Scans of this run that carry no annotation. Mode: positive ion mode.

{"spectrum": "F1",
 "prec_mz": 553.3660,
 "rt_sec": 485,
 "masses": [157.1210,184.0735,337.2050,339.2181,345.2166,478.3330,503.3246,503.8214,506.3601,532.3409,550.3554,550.8619,551.3647,553.3655],
 "heights": [13,9,12,9,8,15,17,15,13,9,11,15,8,999]}

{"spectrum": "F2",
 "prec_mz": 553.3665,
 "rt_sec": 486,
 "masses": [157.1220,337.2050,339.2179,343.1952,467.3102,478.3341,503.3213,503.8220,532.3427,532.8416,550.3620,550.8614,551.3549,553.3660],
 "heights": [9,8,8,6,6,8,15,10,12,6,8,9,7,999]}

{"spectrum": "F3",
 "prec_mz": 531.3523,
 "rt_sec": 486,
 "masses": [157.1234,510.3334,510.8269,511.3232,528.0037,528.3388,528.6713,528.8474,529.0072,529.3411,531.3536],
 "heights": [13,12,8,5,15,35,22,8,9,7,999]}

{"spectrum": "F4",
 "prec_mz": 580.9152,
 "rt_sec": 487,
 "masses": [117.0907,175.1347,233.1739,313.2009,331.2089,389.2523,447.2970,505.3380,506.3334,506.3645,561.3500,563.3817,577.3788,577.8807],
 "heights": [959,355,614,355,467,999,762,937,463,391,345,559,520,394]}

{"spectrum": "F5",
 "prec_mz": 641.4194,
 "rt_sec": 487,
 "masses": [117.0552,612.4178,612.9234,613.4214,638.3871,639.3902,641.4199],
 "heights": [17,24,16,9,7,32,999]}

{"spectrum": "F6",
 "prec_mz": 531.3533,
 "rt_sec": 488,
 "masses": [510.3239,510.8303,528.0085,528.3407,528.6653,528.8488,531.3541],
 "heights": [12,10,12,28,13,8,999]}

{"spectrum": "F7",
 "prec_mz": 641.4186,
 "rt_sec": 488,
 "masses": [117.0546,184.0754,223.1101,252.1297,612.4139,612.9216,613.4174,638.3790,639.3947,641.4204],
 "heights": [20,5,6,6,19,12,7,8,30,999]}

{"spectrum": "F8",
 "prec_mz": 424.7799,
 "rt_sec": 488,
 "masses": [125.0003,163.0153,184.0741,198.9672,216.9789,331.2148,343.1947,344.1977,361.2051,362.2107,363.2178,371.2274,372.2306,389.2374],
 "heights": [290,342,238,178,190,205,999,286,573,174,158,741,227,337]}

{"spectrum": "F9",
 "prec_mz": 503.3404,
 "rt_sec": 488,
 "masses": [184.0717,342.8821,501.3810,503.3389],
 "heights": [30,25,136,999]}

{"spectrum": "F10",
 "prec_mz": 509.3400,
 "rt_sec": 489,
 "masses": [157.1205,184.0725,488.3158,488.8169,506.3338,506.8386,507.3247,509.3412],
 "heights": [7,7,13,11,12,9,6,999]}

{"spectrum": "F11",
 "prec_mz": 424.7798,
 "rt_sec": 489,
 "masses": [86.0951,125.0001,163.0154,180.9574,184.0723,198.9666,216.9780,264.2710,343.1967,344.2008,361.2028,371.2254,372.2261,389.2356],
 "heights": [176,214,304,178,234,186,165,174,999,272,460,579,162,225]}

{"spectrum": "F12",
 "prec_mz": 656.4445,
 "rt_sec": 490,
 "masses": [99.0805,117.0927,157.1229,184.0742,283.2623,371.2357,635.7249,637.3611,652.9185,653.4172,653.9240,654.4175,654.7238,656.4446],
 "heights": [6,10,10,15,6,10,11,7,46,48,15,14,7,999]}

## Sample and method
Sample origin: Mus musculus
MS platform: impact
Preparation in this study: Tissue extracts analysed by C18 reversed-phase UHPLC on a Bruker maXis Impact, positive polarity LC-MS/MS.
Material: vagina
Treatment: Candida colonization
Method: C18 RP-UHPLC positive maXis Impact
MassIVE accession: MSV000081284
